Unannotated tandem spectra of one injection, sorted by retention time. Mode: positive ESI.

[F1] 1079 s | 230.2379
mz | relative abundance
74.1310 | 312
94.1043 | 999
216.9785 | 234

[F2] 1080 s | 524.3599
mz | relative abundance
184.0729 | 999
185.0766 | 351
186.0773 | 249

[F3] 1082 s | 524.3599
mz | relative abundance
183.9640 | 700
184.9634 | 279
185.9780 | 189
506.3201 | 999

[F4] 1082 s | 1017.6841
mz | relative abundance
104.1068 | 194
184.0729 | 999
478.3282 | 43
496.3388 | 213
522.3547 | 47

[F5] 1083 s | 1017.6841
mz | relative abundance
478.3123 | 157
496.3233 | 928
504.4088 | 110
510.3496 | 86
522.3391 | 999
536.3574 | 65
625.4495 | 401
679.4479 | 60

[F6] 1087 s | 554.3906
mz | relative abundance
413.3033 | 999
496.3437 | 627
509.3326 | 66
536.3555 | 127

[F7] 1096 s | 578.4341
mz | relative abundance
279.1476 | 40
335.2049 | 42
433.1163 | 101
518.3515 | 120
523.0926 | 54
549.1523 | 744
560.2672 | 78
561.5567 | 232
569.9611 | 999
578.4318 | 50

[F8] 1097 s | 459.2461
mz | relative abundance
146.9644 | 979
239.1042 | 55
252.1955 | 75
255.1185 | 47
311.2370 | 42
313.3126 | 999
318.2461 | 45
349.2990 | 60
385.2228 | 51
397.4195 | 85
403.1806 | 131
404.1614 | 44
415.2692 | 306
416.2451 | 43
441.3920 | 100
442.4437 | 83

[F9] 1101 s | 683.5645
mz | relative abundance
172.1551 | 253
175.0983 | 61
186.1724 | 76
193.1266 | 131
198.0955 | 186
202.1433 | 120
210.1673 | 111
212.1323 | 183
228.1943 | 239
230.1798 | 150
242.2044 | 90
256.2121 | 188
263.2723 | 82
269.1473 | 121
276.2455 | 70
277.2107 | 115
280.2130 | 469
286.2222 | 108
292.2442 | 68
294.1677 | 884
296.3012 | 167
354.3455 | 283
356.4343 | 94
369.3666 | 146
385.3256 | 60
386.3682 | 158
498.4709 | 175
542.7471 | 130
563.6848 | 75
580.2994 | 124
607.5537 | 399
625.4938 | 999
627.3184 | 91
633.4684 | 569
665.5426 | 175
666.5201 | 71

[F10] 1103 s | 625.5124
mz | relative abundance
104.1065 | 110
106.8475 | 41
128.9534 | 80
184.0728 | 999
185.0766 | 187
203.0060 | 89
262.0807 | 55

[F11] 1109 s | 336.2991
mz | relative abundance
86.0803 | 64
102.1110 | 55
174.1369 | 132
175.1166 | 49
216.0995 | 120
251.0087 | 335
278.1023 | 121
280.3218 | 54
290.1974 | 166
291.3565 | 46
294.9477 | 274
300.2629 | 104
301.3023 | 67
307.8142 | 159
319.2557 | 999
325.0456 | 66

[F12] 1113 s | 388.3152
mz | relative abundance
108.0928 | 82
119.0453 | 69
137.1777 | 166
139.1071 | 218
145.1050 | 190
155.0702 | 339
163.0054 | 373
174.0234 | 154
182.0640 | 104
225.1828 | 117
234.1505 | 147
240.2658 | 88
245.2021 | 122
259.2182 | 260
264.1226 | 131
265.0139 | 100
276.1912 | 77
278.0573 | 130
288.1927 | 108
289.1531 | 67
299.1497 | 96
302.8993 | 105
304.3718 | 134
307.2767 | 103
309.0967 | 88
310.2733 | 126
311.1525 | 300
312.3488 | 72
325.2475 | 217
330.9916 | 283
343.3106 | 941
352.2347 | 366
353.7894 | 132
361.1171 | 109
370.2675 | 798
371.4004 | 999

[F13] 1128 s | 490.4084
mz | relative abundance
110.1499 | 62
134.8879 | 71
145.0856 | 73
185.7733 | 71
268.1775 | 62
283.2260 | 333
293.8839 | 82
301.2366 | 377
321.2228 | 69
337.2717 | 186
355.2835 | 999
417.8065 | 63
427.3394 | 176
433.2279 | 89
453.9336 | 70
458.3683 | 67
484.6694 | 65
490.4143 | 119

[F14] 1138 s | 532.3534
mz | relative abundance
389.3563 | 51
390.2945 | 47
391.2832 | 235
431.2043 | 233
487.3047 | 999

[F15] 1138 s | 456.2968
mz | relative abundance
313.2727 | 365
314.2761 | 245
315.2791 | 999

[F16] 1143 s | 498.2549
mz | relative abundance
167.9792 | 299
184.0729 | 59
437.2029 | 999
455.2133 | 41
498.2533 | 555

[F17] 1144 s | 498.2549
mz | relative abundance
167.9305 | 125
437.2578 | 999
441.2555 | 135
453.3745 | 46
479.4180 | 90

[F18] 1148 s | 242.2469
mz | relative abundance
123.0166 | 290
144.9999 | 167
165.0369 | 268
173.1183 | 135
179.0903 | 309
187.1192 | 104
197.1154 | 99
198.0845 | 311
199.9324 | 134
206.1389 | 505
207.1276 | 107
210.0542 | 123
224.2318 | 999
225.2299 | 495

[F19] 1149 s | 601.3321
mz | relative abundance
145.0863 | 130
193.0792 | 42
203.0374 | 146
273.1911 | 188
290.2664 | 169
294.3462 | 53
341.3031 | 328
344.9708 | 93
361.0368 | 109
366.4409 | 61
401.3001 | 182
413.5024 | 97
427.4518 | 186
429.3735 | 106
462.5590 | 200
466.3224 | 327
477.3544 | 233
478.4002 | 157
484.5400 | 223
488.3513 | 124
497.3992 | 169
498.1982 | 84
503.7143 | 90
504.5769 | 136
508.5353 | 74
516.1855 | 176
538.1263 | 169
539.5119 | 221
544.4232 | 151
545.4647 | 364
558.3394 | 171
565.4429 | 291
569.3848 | 136
580.9283 | 102
583.5606 | 999
584.4141 | 72

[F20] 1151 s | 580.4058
mz | relative abundance
183.9512 | 262
364.1992 | 86
439.3255 | 455
498.3795 | 46
517.3895 | 54
522.3427 | 999
524.2249 | 114
535.3473 | 129
562.3110 | 184

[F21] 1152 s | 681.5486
mz | relative abundance
184.0452 | 64
194.9880 | 60
226.1205 | 103
243.0809 | 74
253.0634 | 112
280.3335 | 121
292.1925 | 265
305.9042 | 86
310.2255 | 88
349.1580 | 60
397.1766 | 73
401.7569 | 75
414.1014 | 89
440.2617 | 104
443.9312 | 136
463.2805 | 561
465.2911 | 82
498.3464 | 122
515.2441 | 61
551.4675 | 130
583.3843 | 93
590.3630 | 64
594.1220 | 60
596.2476 | 262
605.6201 | 83
620.3238 | 97
623.4802 | 999
630.3834 | 83
637.3827 | 118
645.4702 | 73
647.3599 | 72
648.7951 | 59
651.5385 | 61
663.3209 | 637
664.4590 | 223
672.6898 | 310

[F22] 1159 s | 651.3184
mz | relative abundance
203.0860 | 50
219.0424 | 447
341.2692 | 60
595.2471 | 999

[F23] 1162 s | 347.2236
mz | relative abundance
170.0260 | 115
206.0037 | 307
264.0931 | 481
330.1414 | 999

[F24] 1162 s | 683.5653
mz | relative abundance
343.2324 | 209
346.9963 | 133
349.2511 | 157
371.2094 | 191
397.3513 | 274
413.4889 | 130
414.4506 | 204
419.5076 | 298
425.2162 | 111
449.2069 | 115
463.3853 | 281
465.2023 | 332
482.3208 | 132
496.4324 | 106
497.4914 | 271
498.1039 | 112
505.2450 | 140
522.4805 | 157
541.5043 | 209
542.4291 | 116
559.2066 | 112
560.8303 | 108
581.4945 | 106
583.2831 | 173
595.4772 | 197
597.2038 | 256
598.5776 | 301
624.4336 | 314
627.3806 | 327
640.2120 | 234
642.5373 | 148
647.6199 | 132
654.8524 | 290
665.4622 | 999
666.3573 | 221
667.0569 | 128

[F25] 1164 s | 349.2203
mz | relative abundance
170.0583 | 104
206.0842 | 66
207.0525 | 79
208.0395 | 362
265.1136 | 121
266.1140 | 418
331.2085 | 279
332.1959 | 999

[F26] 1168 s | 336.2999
mz | relative abundance
110.0760 | 43
142.0978 | 70
178.0224 | 47
196.2123 | 86
206.1891 | 45
207.0938 | 54
210.2389 | 92
237.2001 | 47
238.2184 | 231
244.1066 | 94
266.2098 | 145
276.0639 | 148
291.2020 | 151
293.1900 | 550
295.1004 | 95
301.3116 | 328
306.2762 | 62
318.2176 | 529
319.3268 | 999

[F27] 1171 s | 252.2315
mz | relative abundance
112.0568 | 469
117.9201 | 107
123.0296 | 54
133.1771 | 231
154.1093 | 112
170.0437 | 48
175.9032 | 59
192.1312 | 85
193.0594 | 168
196.0476 | 55
207.0747 | 401
209.1492 | 169
217.1859 | 298
224.8251 | 397
234.1343 | 999
235.2508 | 550

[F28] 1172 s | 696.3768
mz | relative abundance
184.0764 | 22
258.0198 | 33
371.1966 | 24
396.2350 | 32
411.0709 | 22
413.0425 | 30
414.2740 | 22
425.4263 | 44
428.1983 | 52
447.3647 | 20
474.4165 | 19
487.2908 | 27
524.3299 | 217
525.2452 | 48
530.4692 | 25
540.3505 | 18
552.6195 | 18
553.6342 | 36
555.3863 | 19
585.1870 | 35
603.4029 | 18
609.4622 | 59
611.2904 | 34
620.3849 | 22
637.4381 | 56
639.0607 | 87
640.3568 | 112
641.1332 | 20
651.4149 | 384
652.5431 | 58
653.5275 | 68
668.6244 | 24
678.4716 | 59
679.3237 | 24
687.5582 | 20
696.3847 | 999

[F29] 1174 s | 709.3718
mz | relative abundance
184.0183 | 371
283.0486 | 714
449.2769 | 999
458.1985 | 455
459.3490 | 354
465.3516 | 248
479.5184 | 205
480.4674 | 561
481.3406 | 362
499.2003 | 260
508.4219 | 265
524.5264 | 241
525.5618 | 295
529.1841 | 701
543.4147 | 313
561.2046 | 227
565.4176 | 322
568.3778 | 423
585.3618 | 276
586.2726 | 238
589.5486 | 251
624.1660 | 351
627.2249 | 276
645.3647 | 209
648.5985 | 367
649.4718 | 449
650.4922 | 771
651.5699 | 432
661.6068 | 322
665.4565 | 524
666.3992 | 301
678.6385 | 888
684.8112 | 312
691.5641 | 849
692.6715 | 412
694.5302 | 540

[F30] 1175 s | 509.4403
mz | relative abundance
128.9736 | 166
137.0317 | 165
147.1173 | 211
147.9463 | 180
155.0096 | 999
159.9885 | 148
233.0798 | 293
244.7723 | 168
253.0795 | 167
321.0298 | 418
333.1325 | 155
340.4235 | 214
428.5136 | 177
431.1764 | 175
453.2121 | 575

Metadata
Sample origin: Mus musculus
MS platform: LTQ Orbitrap Velos
Extract: MPLEx chloroform/methanol, lipid phase
Method: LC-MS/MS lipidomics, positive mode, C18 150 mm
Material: brain cortex
Strain: C57BL/6J
Time: 1 days
Treatment: mock (PBS)
Dataset: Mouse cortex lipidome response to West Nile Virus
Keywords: omics, lipidomics, WNV
Repository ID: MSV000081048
